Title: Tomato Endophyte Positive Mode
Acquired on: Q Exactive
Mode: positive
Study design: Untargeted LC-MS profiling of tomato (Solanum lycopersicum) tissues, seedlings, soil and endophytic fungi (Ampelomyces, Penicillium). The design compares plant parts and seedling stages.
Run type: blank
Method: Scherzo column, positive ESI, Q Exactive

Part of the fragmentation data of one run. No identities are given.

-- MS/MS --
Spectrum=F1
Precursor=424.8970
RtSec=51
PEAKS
90.977 <1000>
220.935 <676>
288.922 <469>

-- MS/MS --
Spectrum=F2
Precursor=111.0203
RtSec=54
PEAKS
79.018 <131>
87.004 <58>
88.004 <1000>
97.010 <617>
100.011 <89>

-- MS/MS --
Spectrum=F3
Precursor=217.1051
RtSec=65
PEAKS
170.964 <25>
184.941 <76>
188.974 <21>
193.946 <493>
194.945 <21>
202.951 <58>
217.105 <1000>

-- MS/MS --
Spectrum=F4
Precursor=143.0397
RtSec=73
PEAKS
70.013 <140>
79.018 <1000>
88.023 <510>
97.008 <147>
120.024 <339>

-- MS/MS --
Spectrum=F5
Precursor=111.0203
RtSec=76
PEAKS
79.018 <110>
87.004 <67>
88.004 <1000>
97.010 <629>

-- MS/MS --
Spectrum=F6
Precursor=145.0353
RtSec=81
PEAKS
97.008 <72>
99.044 <124>
103.956 <76>
121.966 <1000>
122.019 <457>

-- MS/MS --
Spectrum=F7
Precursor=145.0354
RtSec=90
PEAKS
97.008 <111>
99.044 <77>
103.956 <75>
121.966 <1000>
122.019 <684>

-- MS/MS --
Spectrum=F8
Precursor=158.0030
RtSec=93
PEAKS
78.997 <87>
97.008 <699>
106.992 <312>
112.076 <56>
125.003 <1000>

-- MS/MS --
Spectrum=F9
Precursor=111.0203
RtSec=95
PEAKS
79.018 <110>
87.004 <63>
88.004 <1000>
97.010 <576>

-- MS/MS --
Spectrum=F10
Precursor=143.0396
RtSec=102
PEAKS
70.013 <63>
78.997 <63>
79.018 <492>
84.960 <55>
88.023 <272>
97.008 <417>
97.029 <40>
102.013 <58>
120.024 <1000>

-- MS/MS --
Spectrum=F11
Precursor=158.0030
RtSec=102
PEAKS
78.997 <78>
97.008 <672>
106.992 <292>
112.076 <57>
125.003 <1000>

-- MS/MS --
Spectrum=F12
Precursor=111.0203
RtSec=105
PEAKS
79.018 <106>
83.049 <48>
88.004 <1000>
97.010 <649>
106.015 <40>

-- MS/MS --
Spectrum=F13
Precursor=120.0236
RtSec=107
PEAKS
78.997 <140>
97.008 <1000>
102.013 <53>
102.091 <165>
120.024 <929>

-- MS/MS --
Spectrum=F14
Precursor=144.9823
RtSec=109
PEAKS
97.008 <175>
99.044 <166>
121.966 <424>
122.019 <1000>
127.039 <45>

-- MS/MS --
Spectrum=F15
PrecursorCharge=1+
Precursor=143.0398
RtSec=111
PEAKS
70.013 <52>
78.997 <53>
79.018 <308>
84.960 <77>
88.023 <219>
97.008 <399>
102.013 <54>
120.024 <1000>
125.024 <43>

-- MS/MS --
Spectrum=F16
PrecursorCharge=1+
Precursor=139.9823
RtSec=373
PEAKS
74.097 <159>
80.945 <114>
94.065 <41>
98.956 <43>
116.966 <1000>
139.982 <400>

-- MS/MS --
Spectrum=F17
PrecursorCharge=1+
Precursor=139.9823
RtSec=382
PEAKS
74.097 <159>
80.945 <108>
94.065 <45>
116.966 <1000>
139.982 <383>

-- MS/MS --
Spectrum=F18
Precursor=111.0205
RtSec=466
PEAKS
79.018 <41>
83.049 <123>
88.004 <1000>
94.029 <41>
97.010 <645>
106.015 <44>

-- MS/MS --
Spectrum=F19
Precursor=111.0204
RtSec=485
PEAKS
79.018 <47>
83.049 <66>
88.004 <1000>
97.010 <719>

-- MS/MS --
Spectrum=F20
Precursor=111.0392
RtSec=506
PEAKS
79.018 <48>
88.004 <1000>
97.010 <684>

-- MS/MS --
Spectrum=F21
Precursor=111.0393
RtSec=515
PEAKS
79.018 <51>
88.004 <1000>
97.010 <647>

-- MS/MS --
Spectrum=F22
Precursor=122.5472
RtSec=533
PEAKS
70.013 <130>
79.018 <1000>
81.070 <45>
88.023 <509>
95.049 <42>
95.086 <47>
100.024 <295>
118.035 <114>

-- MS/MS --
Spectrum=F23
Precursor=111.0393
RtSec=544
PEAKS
88.004 <1000>
97.010 <630>

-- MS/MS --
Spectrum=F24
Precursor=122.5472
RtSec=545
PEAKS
70.013 <164>
79.018 <1000>
81.070 <49>
88.023 <515>
100.024 <217>
118.035 <90>

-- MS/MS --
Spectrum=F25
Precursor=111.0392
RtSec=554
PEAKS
79.018 <43>
88.004 <1000>
97.010 <586>

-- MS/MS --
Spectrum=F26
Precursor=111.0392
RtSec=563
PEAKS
87.004 <54>
88.004 <1000>
97.010 <586>

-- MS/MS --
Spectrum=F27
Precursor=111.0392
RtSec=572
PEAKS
87.004 <68>
88.004 <1000>
97.010 <537>

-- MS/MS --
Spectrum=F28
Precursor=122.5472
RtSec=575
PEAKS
70.013 <164>
79.018 <1000>
88.023 <439>
100.024 <130>
118.035 <51>

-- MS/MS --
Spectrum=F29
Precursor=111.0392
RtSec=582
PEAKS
87.004 <75>
88.004 <1000>
97.010 <570>

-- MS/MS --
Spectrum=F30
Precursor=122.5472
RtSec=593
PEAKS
70.013 <157>
79.018 <1000>
88.023 <462>
100.024 <126>
118.035 <48>

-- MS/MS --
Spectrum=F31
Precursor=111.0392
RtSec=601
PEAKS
87.004 <74>
88.004 <1000>
97.010 <573>

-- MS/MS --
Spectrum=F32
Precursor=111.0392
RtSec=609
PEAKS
87.004 <62>
88.004 <1000>
97.010 <588>

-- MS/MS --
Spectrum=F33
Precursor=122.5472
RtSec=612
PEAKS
70.013 <175>
79.018 <1000>
88.023 <427>
100.024 <100>
118.035 <42>

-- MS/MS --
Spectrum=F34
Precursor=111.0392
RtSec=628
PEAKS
87.004 <46>
88.004 <1000>
97.010 <540>

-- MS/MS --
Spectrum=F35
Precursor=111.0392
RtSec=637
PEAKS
87.004 <50>
88.004 <1000>
97.010 <565>

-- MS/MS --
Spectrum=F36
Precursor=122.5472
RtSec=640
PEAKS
70.013 <158>
79.018 <1000>
88.023 <397>
100.024 <71>

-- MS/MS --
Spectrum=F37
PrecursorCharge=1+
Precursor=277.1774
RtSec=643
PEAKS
149.024 <1000>
277.178 <541>

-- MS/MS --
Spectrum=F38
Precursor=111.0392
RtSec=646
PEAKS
87.004 <49>
88.004 <1000>
97.010 <600>

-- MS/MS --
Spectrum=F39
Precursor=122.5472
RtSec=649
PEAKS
70.013 <160>
79.018 <1000>
88.023 <419>
100.024 <72>

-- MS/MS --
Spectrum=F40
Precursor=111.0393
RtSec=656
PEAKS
87.004 <45>
88.004 <1000>
97.010 <593>

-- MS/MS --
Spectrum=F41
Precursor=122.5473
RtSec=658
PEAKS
70.013 <168>
79.018 <1000>
88.023 <421>
100.025 <69>

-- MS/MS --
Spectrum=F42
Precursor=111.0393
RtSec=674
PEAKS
87.004 <42>
88.004 <1000>
97.010 <583>

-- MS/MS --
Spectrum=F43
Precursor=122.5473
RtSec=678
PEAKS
70.013 <160>
79.018 <1000>
88.023 <439>
100.024 <66>

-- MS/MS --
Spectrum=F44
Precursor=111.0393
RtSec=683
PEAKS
87.004 <44>
88.004 <1000>
97.010 <601>

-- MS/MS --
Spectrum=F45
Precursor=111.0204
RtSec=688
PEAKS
87.004 <45>
88.004 <1000>
97.010 <575>

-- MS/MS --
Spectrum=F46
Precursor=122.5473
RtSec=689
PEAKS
70.013 <156>
79.018 <1000>
88.023 <418>
100.024 <55>

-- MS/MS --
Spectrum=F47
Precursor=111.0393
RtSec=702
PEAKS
87.004 <49>
88.004 <1000>
97.010 <596>

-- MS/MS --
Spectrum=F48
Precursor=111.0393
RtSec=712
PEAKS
87.004 <55>
88.004 <1000>
97.010 <591>

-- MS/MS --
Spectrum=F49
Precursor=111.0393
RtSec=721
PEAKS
87.004 <60>
88.004 <1000>
97.010 <566>

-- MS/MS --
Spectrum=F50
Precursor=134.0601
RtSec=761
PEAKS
86.097 <40>
90.001 <1000>
91.001 <343>
92.900 <57>
99.006 <729>
100.006 <318>
106.037 <154>
111.044 <296>
119.957 <315>
120.966 <42>
121.957 <116>
123.965 <468>
134.060 <855>

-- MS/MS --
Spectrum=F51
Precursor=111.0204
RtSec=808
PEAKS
87.004 <93>
88.004 <1000>
97.010 <613>

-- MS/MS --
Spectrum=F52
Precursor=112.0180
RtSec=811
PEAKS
88.005 <102>
89.002 <1000>
97.010 <74>
98.007 <686>
107.013 <48>

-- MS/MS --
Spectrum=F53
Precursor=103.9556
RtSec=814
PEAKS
86.097 <1000>
87.100 <146>

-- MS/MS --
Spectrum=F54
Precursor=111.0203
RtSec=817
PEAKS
87.004 <87>
88.004 <1000>
97.010 <601>

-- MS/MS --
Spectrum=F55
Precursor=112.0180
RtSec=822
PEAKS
88.004 <101>
89.002 <1000>
97.010 <73>
98.007 <698>

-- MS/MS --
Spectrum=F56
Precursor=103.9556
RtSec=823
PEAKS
86.097 <1000>
87.044 <68>
87.100 <153>

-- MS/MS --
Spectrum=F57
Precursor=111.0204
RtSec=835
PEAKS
87.004 <113>
88.004 <1000>
97.010 <616>

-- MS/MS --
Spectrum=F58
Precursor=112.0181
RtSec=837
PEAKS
88.004 <87>
89.002 <1000>
97.010 <66>
98.007 <665>
107.013 <40>

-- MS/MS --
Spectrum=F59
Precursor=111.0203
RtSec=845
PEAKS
87.004 <106>
88.004 <1000>
97.010 <661>

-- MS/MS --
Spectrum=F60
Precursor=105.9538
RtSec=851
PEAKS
70.066 <1000>
79.054 <301>
88.076 <990>
105.954 <235>

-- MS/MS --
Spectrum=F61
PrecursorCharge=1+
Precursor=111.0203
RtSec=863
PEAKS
70.066 <44>
87.004 <40>
88.004 <1000>
89.002 <46>
93.070 <97>
97.010 <786>

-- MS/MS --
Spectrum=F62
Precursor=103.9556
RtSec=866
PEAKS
80.940 <140>
86.097 <1000>
87.044 <476>
87.100 <77>

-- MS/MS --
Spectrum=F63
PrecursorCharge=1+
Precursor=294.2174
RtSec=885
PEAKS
125.071 <217>
137.071 <70>
221.166 <73>
249.160 <548>
294.217 <1000>

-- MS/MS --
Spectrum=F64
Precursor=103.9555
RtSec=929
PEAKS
86.097 <1000>
87.100 <139>

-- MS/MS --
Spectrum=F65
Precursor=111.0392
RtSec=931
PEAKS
88.004 <1000>
97.010 <596>

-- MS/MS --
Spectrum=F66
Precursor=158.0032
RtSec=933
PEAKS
78.997 <91>
97.008 <716>
106.992 <320>
125.003 <1000>
134.972 <51>
148.019 <45>

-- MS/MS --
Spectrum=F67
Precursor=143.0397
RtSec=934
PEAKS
70.013 <139>
79.018 <1000>
84.960 <52>
88.023 <564>
97.008 <175>
118.968 <57>
120.024 <412>

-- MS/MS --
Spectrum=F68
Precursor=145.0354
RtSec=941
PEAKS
97.008 <166>
99.044 <48>
121.966 <270>
122.019 <1000>

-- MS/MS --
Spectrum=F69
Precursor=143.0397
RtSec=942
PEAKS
70.013 <50>
78.997 <62>
79.018 <336>
84.960 <56>
88.023 <194>
97.008 <435>
102.013 <52>
120.024 <1000>

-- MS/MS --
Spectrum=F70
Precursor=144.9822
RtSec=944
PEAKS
97.008 <169>
99.044 <51>
121.966 <243>
122.019 <1000>

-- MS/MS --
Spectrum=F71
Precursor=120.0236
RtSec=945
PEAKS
78.931 <42>
78.997 <131>
97.008 <1000>
102.013 <48>
102.091 <230>
120.024 <904>

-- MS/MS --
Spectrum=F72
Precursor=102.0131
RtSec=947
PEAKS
70.013 <154>
74.976 <65>
78.997 <52>
79.018 <1000>
85.028 <45>
88.023 <446>
97.008 <424>

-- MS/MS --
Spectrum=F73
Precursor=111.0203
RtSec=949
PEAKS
79.018 <74>
83.049 <46>
87.004 <73>
88.004 <1000>
97.010 <646>

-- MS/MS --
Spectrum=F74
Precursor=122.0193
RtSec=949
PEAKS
70.013 <146>
79.018 <1000>
88.023 <572>
97.008 <309>
116.966 <56>
122.019 <747>
